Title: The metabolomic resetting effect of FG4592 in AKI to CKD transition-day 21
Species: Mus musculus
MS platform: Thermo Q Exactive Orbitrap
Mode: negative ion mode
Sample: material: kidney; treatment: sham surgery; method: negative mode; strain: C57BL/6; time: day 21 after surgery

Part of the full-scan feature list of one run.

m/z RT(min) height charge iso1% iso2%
198.113 7.79 4.0e4 - - -
170.832 7.79 3.1e4 - - -
345.120 7.80 4.7e4 - - -
585.223 7.81 5.0e4 - - -
150.041 7.81 2.5e4 - - -
126.030 7.81 1.2e5 - - -
231.124 7.81 3.8e4 - - -
214.145 7.81 3.6e4 - - -
119.946 7.81 2.6e4 - - -
273.146 7.83 7.0e4 - - -
142.050 7.84 3.3e5 - - -
279.082 7.84 2.6e4 - - -
417.120 7.84 3.7e5 1 24 -
196.061 7.85 3.6e4 - - -
308.126 7.86 1.3e5 1 16 -
350.939 7.88 5.2e5 1 8 -
375.961 7.88 3.9e5 - - -
136.891 7.88 3.3e5 - - -
310.968 7.88 1.6e5 - - -
308.971 7.88 1.4e5 - - -
392.933 7.88 9.2e4 - - -
391.894 7.88 9.1e4 1 43 106
390.161 7.88 8.6e4 1 23 -
408.897 7.88 8.5e4 - - -
410.894 7.88 7.7e4 - - -
153.868 7.88 5.2e4 - - -
437.881 7.88 5.1e4 - - -
341.125 7.88 4.9e4 - - -
255.161 7.88 4.7e4 - - -
312.965 7.88 4.5e4 - - -
396.927 7.88 4.3e4 - - -
377.958 7.88 4.3e4 - - -
277.157 7.88 2.8e4 - - -
394.930 7.89 1.0e5 - - -
435.884 7.89 5.4e4 - - -
187.051 7.89 5.3e4 - - -
155.865 7.89 4.5e4 - - -
390.896 7.89 3.3e4 - - -
128.016 7.89 2.8e4 - - -
268.156 7.90 5.9e5 1 16 -
355.111 7.90 3.6e5 1 15 34
419.123 7.90 3.8e4 - - -
304.133 7.90 3.6e4 - - -
187.006 7.91 3.2e5 1 8 -
382.130 7.91 2.3e5 1 16 -
409.093 7.91 1.0e5 - - -
319.134 7.91 9.7e4 - - -
373.116 7.91 6.8e4 - - -
436.112 7.91 6.6e4 - - -
277.124 7.91 5.6e4 - - -
411.090 7.91 3.4e4 - - -
255.089 7.91 3.3e4 - - -
212.979 7.91 3.3e4 - - -
365.139 7.91 3.0e4 - - -
213.026 7.92 1.0e5 - - -
190.897 7.92 7.4e4 - - -
241.073 7.92 6.6e4 - - -
168.989 7.92 5.6e4 - - -
403.096 7.92 3.9e4 - - -
254.050 7.93 2.6e4 - - -
122.024 7.94 4.8e5 - - -
159.055 7.94 2.6e4 - - -
273.146 7.95 7.3e4 - - -
192.894 7.95 6.0e4 - - -
313.121 7.96 3.6e4 - - -
293.017 7.97 3.7e4 - - -
309.102 7.97 4.7e4 - - -
252.010 7.99 4.2e4 - - -
253.018 8.00 6.2e4 - - -
488.161 8.00 4.8e4 - - -
182.009 8.00 5.1e4 - - -
207.012 8.00 3.1e4 - - -
283.085 8.00 2.8e4 - - -
366.157 8.01 2.7e4 - - -
364.141 8.02 4.2e5 1 24 -
217.976 8.03 3.0e4 - - -
254.140 8.03 6.0e4 - - -
232.865 8.03 4.0e4 - - -
242.140 8.03 2.8e4 - - -
230.869 8.04 2.9e5 - - -
264.074 8.04 3.1e4 - - -
268.156 8.05 3.5e4 - - -
242.989 8.05 2.6e4 - - -
136.891 8.07 3.4e5 - - -
243.081 8.09 2.8e4 - - -
242.078 8.09 2.8e4 - - -
252.034 8.10 1.0e5 - - -
227.038 8.10 3.0e4 - - -
150.041 8.12 2.5e4 - - -
121.028 8.12 3.1e5 - - -
202.000 8.12 3.0e4 - - -
229.144 8.13 4.9e4 - - -
266.141 8.13 3.2e4 - - -
360.204 8.14 3.0e4 - - -
256.156 8.16 3.5e4 - - -
371.081 8.16 2.5e4 - - -
153.091 8.17 3.8e4 - - -
197.081 8.17 3.1e4 - - -
286.167 8.19 2.8e4 - - -
361.151 8.19 2.7e4 - - -
